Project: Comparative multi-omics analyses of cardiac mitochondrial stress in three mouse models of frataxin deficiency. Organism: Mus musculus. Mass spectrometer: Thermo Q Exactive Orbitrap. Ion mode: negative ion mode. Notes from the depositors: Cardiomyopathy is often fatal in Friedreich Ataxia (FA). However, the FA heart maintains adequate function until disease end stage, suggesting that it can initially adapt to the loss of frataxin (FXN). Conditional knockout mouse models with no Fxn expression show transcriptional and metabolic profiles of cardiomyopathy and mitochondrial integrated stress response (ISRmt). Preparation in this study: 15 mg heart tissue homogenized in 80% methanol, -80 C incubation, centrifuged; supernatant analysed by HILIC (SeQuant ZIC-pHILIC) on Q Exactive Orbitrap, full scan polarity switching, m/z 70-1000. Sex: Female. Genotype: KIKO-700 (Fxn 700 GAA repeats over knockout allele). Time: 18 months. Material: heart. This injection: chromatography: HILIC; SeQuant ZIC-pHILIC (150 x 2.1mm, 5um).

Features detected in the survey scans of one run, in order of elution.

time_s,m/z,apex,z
97,125.044,1.5e4,-
97,121.031,1.5e4,-
97,124.015,1.4e4,-
97,171.077,1.3e4,-
98,109.034,2.2e4,-
98,156.965,1.8e4,-
98,150.886,1.8e4,-
100,94.925,3.8e4,-
100,174.019,1.5e4,-
100,156.049,1.5e4,-
100,122.061,1.3e4,-
101,121.041,3.6e4,-
101,138.039,1.6e4,-
102,393.092,1.6e4,-
102,138.028,1.4e4,-
102,198.892,1.3e4,-
104,152.883,1.5e4,-
104,116.043,1.3e4,-
106,92.928,5.2e4,-
106,137.010,1.3e4,-
108,128.040,2.6e4,-
108,177.048,1.8e4,-
109,155.001,1.5e5,-
109,144.045,1.8e4,-
109,145.999,1.7e4,-
109,150.004,1.7e4,-
109,132.900,1.3e4,-
110,166.040,2.5e4,-
110,171.831,1.9e4,-
110,545.046,1.8e4,-
110,119.025,1.7e4,-
110,137.967,1.7e4,-
110,189.040,1.5e4,-
112,481.034,4.1e4,-
112,169.834,3.6e4,-
112,525.111,3.6e4,-
112,595.541,2.3e4,-
112,695.310,2.1e4,-
112,127.034,1.5e4,-
112,169.014,1.4e4,-
113,437.240,4.4e4,-
113,412.966,4.1e4,-
113,182.930,3.3e4,-
113,403.306,2.1e4,-
113,390.240,1.6e4,-
113,191.021,1.5e4,-
114,313.078,1.4e5,-
114,461.099,1.3e5,1
114,389.291,9.6e4,1
114,293.179,6.4e4,-
114,417.022,5.6e4,-
114,599.401,4.3e4,1
114,410.221,4.2e4,-
114,325.103,3.1e4,-
114,305.140,3.0e4,-
114,219.175,1.9e4,-
114,465.039,1.9e4,-
114,232.046,1.8e4,-
115,640.399,1.2e5,1
115,541.359,1.2e5,1
115,323.106,8.8e4,-
115,473.217,4.4e4,-
115,393.277,3.7e4,-
115,401.027,3.5e4,-
115,325.184,3.3e4,-
115,309.174,3.0e4,-
115,314.077,2.4e4,-
115,279.163,2.1e4,-
115,315.075,1.7e4,-
115,91.022,1.5e4,-
115,125.061,1.5e4,-
117,553.284,9.6e4,1
117,149.988,8.5e4,-
117,311.168,7.3e4,-
117,353.009,5.1e4,-
117,349.130,4.0e4,-
117,251.132,2.5e4,-
117,79.956,2.4e4,-
117,201.113,1.5e4,-
117,183.077,1.4e4,-
117,154.993,1.4e4,-
118,531.302,8.8e4,1
118,297.153,7.2e4,-
118,223.028,5.3e4,-
118,347.150,4.6e4,-
118,445.199,3.7e4,-
118,96.959,3.1e4,-
118,119.976,2.9e4,-
118,445.186,1.9e4,-
118,165.055,1.5e4,-
118,102.028,1.4e4,-
119,237.117,4.7e4,-
119,333.074,4.7e4,-
119,240.059,3.1e4,-
119,241.056,2.9e4,-
119,128.030,2.6e4,-
119,351.128,2.4e4,-
120,279.127,1.1e5,-
120,167.836,3.2e4,-
120,150.044,2.3e4,-
120,168.836,2.0e4,-
120,443.088,1.9e4,-
120,327.232,1.7e4,-
120,173.035,1.5e4,-
120,159.102,1.4e4,-
122,425.275,1.4e5,1
122,301.217,2.5e4,-
122,211.134,1.9e4,-
123,249.153,1.6e5,1
123,346.259,7.6e4,1
123,279.233,6.6e4,-
123,303.233,4.0e4,-
123,112.023,2.4e4,-
123,288.997,2.2e4,-
123,277.217,2.1e4,-
123,112.048,1.9e4,-
123,197.056,1.8e4,-
123,303.037,1.7e4,-
123,269.248,1.7e4,-
123,379.076,1.7e4,-
123,197.118,1.6e4,-
123,225.040,1.4e4,-
123,172.830,1.3e4,-
124,368.174,9.3e4,1
124,281.142,7.6e4,-
124,447.134,6.7e4,-
125,341.155,4.8e4,-
125,367.233,4.5e4,-
125,253.217,4.3e4,-
125,251.201,3.0e4,-
125,275.201,2.0e4,-
125,343.152,1.9e4,-
125,319.227,1.8e4,-
125,131.054,1.7e4,-
127,249.186,9.0e4,-
127,146.987,4.2e4,-
127,200.056,1.6e4,-
127,312.127,1.5e4,-
128,239.129,1.3e5,1
128,274.979,1.1e5,-
128,269.212,5.1e4,-
128,297.243,3.3e4,-
128,98.036,2.9e4,-
128,112.047,2.5e4,-
129,225.186,1.5e5,1
129,247.170,6.9e4,-
129,213.186,5.6e4,-
129,267.196,5.1e4,-
129,309.192,1.8e4,-
130,149.988,7.4e4,-
130,225.062,5.0e4,-
130,295.227,4.1e4,-
130,233.046,3.8e4,-
130,243.196,3.6e4,-
130,237.149,3.3e4,-
130,293.212,2.3e4,-
130,277.144,1.7e4,-
132,221.154,3.5e4,-
132,211.170,2.8e4,-
132,319.158,1.6e4,-
132,83.014,1.4e4,-
132,263.165,1.3e4,-
133,241.181,9.7e4,1
133,112.056,2.7e4,-
133,121.041,2.7e4,-
133,309.170,2.0e4,-
133,111.028,1.8e4,-
133,689.359,1.7e4,-
133,125.061,1.4e4,-
134,293.176,1.2e5,1
134,582.376,5.7e4,1
134,128.030,2.4e4,-
134,265.180,2.2e4,-
134,645.333,2.1e4,-
134,151.008,1.8e4,-
134,166.062,1.7e4,-
134,140.071,1.6e4,-
134,183.077,1.3e4,-
134,183.066,1.3e4,-
136,239.165,9.5e4,-
136,274.112,4.9e4,-
136,405.228,3.7e4,-
136,295.122,3.1e4,-
136,517.286,3.1e4,-
136,601.307,2.3e4,-
136,561.312,2.3e4,-
136,335.223,1.6e4,-
136,557.280,1.5e4,-
136,203.023,1.3e4,-
136,138.028,1.3e4,-
137,271.228,3.0e4,-
137,201.149,2.7e4,-
137,246.057,1.4e4,-
137,163.061,1.4e4,-
138,215.165,9.9e4,-
138,473.260,3.2e4,-
138,277.976,2.1e4,-
138,157.025,1.8e4,-
138,191.010,1.6e4,-
138,102.028,1.4e4,-
139,185.154,6.9e4,-
139,195.139,5.2e4,-
139,209.118,4.9e4,-
139,313.238,2.6e4,-
139,279.973,2.2e4,-
139,150.005,1.9e4,-
139,160.061,1.8e4,-
139,202.026,1.3e4,-
141,429.233,3.1e4,-
141,554.345,2.8e4,-
141,112.023,2.2e4,-
141,135.056,1.5e4,-
141,315.253,1.5e4,-
141,170.010,1.4e4,-
142,255.009,7.4e4,-
142,183.139,2.7e4,-
142,177.905,2.0e4,-
142,229.144,1.6e4,-
142,194.988,1.4e4,-
142,145.025,1.3e4,-
143,118.992,4.5e4,-
143,272.096,3.9e4,-
143,193.123,2.4e4,-
143,184.938,2.3e4,-
143,212.056,1.3e4,-
145,162.982,9.6e4,-
145,385.207,1.8e4,-
145,225.007,1.4e4,-
146,320.042,9.2e4,-
146,211.134,3.8e4,-
146,311.222,3.0e4,-
146,253.144,2.6e4,-
146,260.096,2.6e4,-
146,151.021,1.7e4,-
146,187.072,1.3e4,-
147,185.118,8.4e4,-
147,215.129,1.7e4,-
147,395.089,1.5e4,-
149,150.886,1.3e4,-
150,186.040,1.7e4,-
150,199.072,1.5e4,-
150,116.043,1.3e4,-
150,431.047,1.3e4,-
151,144.045,1.3e5,-
151,169.123,5.6e4,-
151,321.044,3.6e4,-
151,121.031,1.6e4,-
151,125.900,1.5e4,-
151,159.041,1.3e4,-
153,173.118,6.3e4,-
153,251.088,3.7e4,-
153,138.039,1.3e4,-
154,149.988,8.4e4,-
154,149.989,7.6e4,-
154,138.031,4.7e4,-
154,109.000,4.1e4,-
154,177.032,2.6e4,-
154,132.038,1.6e4,-
154,151.009,1.6e4,-
154,169.834,1.5e4,-
155,315.196,4.1e4,-
155,183.102,2.6e4,-
155,195.030,2.1e4,-
155,167.107,1.8e4,-
155,258.080,1.4e4,-
155,83.014,1.3e4,-
157,167.020,2.2e4,-
157,154.037,1.4e4,-
158,155.107,2.7e4,-
158,317.212,1.4e4,-
159,165.092,3.7e4,-
159,112.048,2.2e4,-
159,132.057,2.0e4,-
159,221.082,1.7e4,-
161,201.113,1.1e5,-
161,244.065,3.8e4,-
161,199.134,2.1e4,-
161,599.319,1.5e4,-
162,248.080,5.8e4,2
162,177.092,4.3e4,-
162,288.091,2.2e4,-
162,225.113,1.5e4,-
165,271.984,5.9e4,-
165,183.004,2.3e4,-
165,241.035,2.3e4,-
165,244.965,2.0e4,-
165,153.092,1.8e4,-
165,225.040,1.4e4,-
165,125.007,1.4e4,-
165,138.028,1.4e4,-
166,202.091,2.1e4,-
166,269.248,1.3e4,-
167,198.077,1.5e4,-
169,242.007,6.1e4,-
169,225.017,2.4e4,-
169,216.985,2.3e4,-
169,177.048,1.6e4,-
169,291.027,1.4e4,-
170,214.988,6.8e4,-
170,149.001,3.0e4,-
170,260.096,2.3e4,-
170,112.023,2.2e4,-
170,128.040,2.0e4,-
170,119.025,1.8e4,-
170,100.985,1.8e4,-
170,171.077,1.3e4,-
171,150.886,1.4e4,-
173,236.096,4.2e4,-
174,128.040,2.1e4,-
174,253.144,2.1e4,-
174,150.044,1.9e4,-
174,148.970,1.4e4,-
175,144.992,3.3e4,-
175,177.032,2.5e4,-
175,200.129,1.7e4,-
175,276.108,1.7e4,-
175,274.075,1.7e4,-
175,183.041,1.7e4,-
175,164.046,1.6e4,-
175,135.056,1.4e4,-
175,138.039,1.4e4,-
176,229.144,6.1e4,-
176,109.000,4.2e4,-
176,216.087,3.2e4,-
176,170.082,2.3e4,-
176,186.077,1.9e4,-
176,199.097,1.9e4,-
176,107.956,1.3e4,-
178,171.102,8.9e4,-
178,188.038,8.9e4,-
178,241.073,7.6e4,-
178,185.027,6.6e4,-
178,141.092,6.6e4,-
178,187.134,6.3e4,-
178,169.087,5.6e4,-
178,190.108,4.5e4,-
178,127.076,3.2e4,-
178,333.207,2.5e4,-
178,227.129,2.4e4,-
178,255.160,2.0e4,-
178,232.082,1.9e4,-
178,165.092,1.8e4,-
178,213.113,1.3e4,-
179,145.087,1.1e5,-
179,331.191,3.4e4,-
179,175.097,2.7e4,-
180,122.072,8.8e4,-
180,369.228,5.1e4,-
180,514.283,2.8e4,-
180,228.160,2.3e4,-
180,112.023,2.0e4,-
180,137.010,1.4e4,-
180,112.012,1.4e4,-
180,239.067,1.3e4,-
182,232.065,5.1e4,-
182,211.134,2.9e4,-
182,207.012,1.5e4,-
183,204.970,1.9e4,-
183,119.039,1.4e4,-
183,96.987,1.3e4,-
184,119.025,1.5e4,-
184,166.062,1.4e4,-
186,181.009,5.1e4,-
186,101.981,2.6e4,-
186,254.013,2.2e4,-
186,125.061,1.6e4,-
186,296.082,1.4e4,-
186,150.005,1.3e4,-
187,100.985,1.8e4,-
187,219.977,1.3e4,-
188,356.103,3.9e4,-
188,74.962,1.4e4,-
190,197.963,3.4e4,-
191,194.988,2.9e4,-
191,128.031,1.7e4,-
191,114.990,1.5e4,-
191,151.008,1.4e4,-
192,125.900,1.5e4,-
192,199.072,1.3e4,-
194,257.969,2.0e4,-
194,156.965,1.9e4,-
194,213.067,1.4e4,-
196,113.989,7.4e4,-
196,112.981,2.3e4,-
196,166.993,1.5e4,-
196,107.008,1.3e4,-
198,109.001,3.8e4,-
198,128.030,2.3e4,-
199,112.987,6.1e4,-
199,124.015,1.2e4,-
200,112.023,2.4e4,-
200,149.977,1.9e4,-
200,222.936,1.9e4,-
200,187.072,1.4e4,-
200,337.040,1.4e4,-
200,167.021,1.4e4,-
200,132.057,1.3e4,-
200,132.900,1.3e4,-
203,149.988,7.4e4,-
203,109.008,5.0e4,-
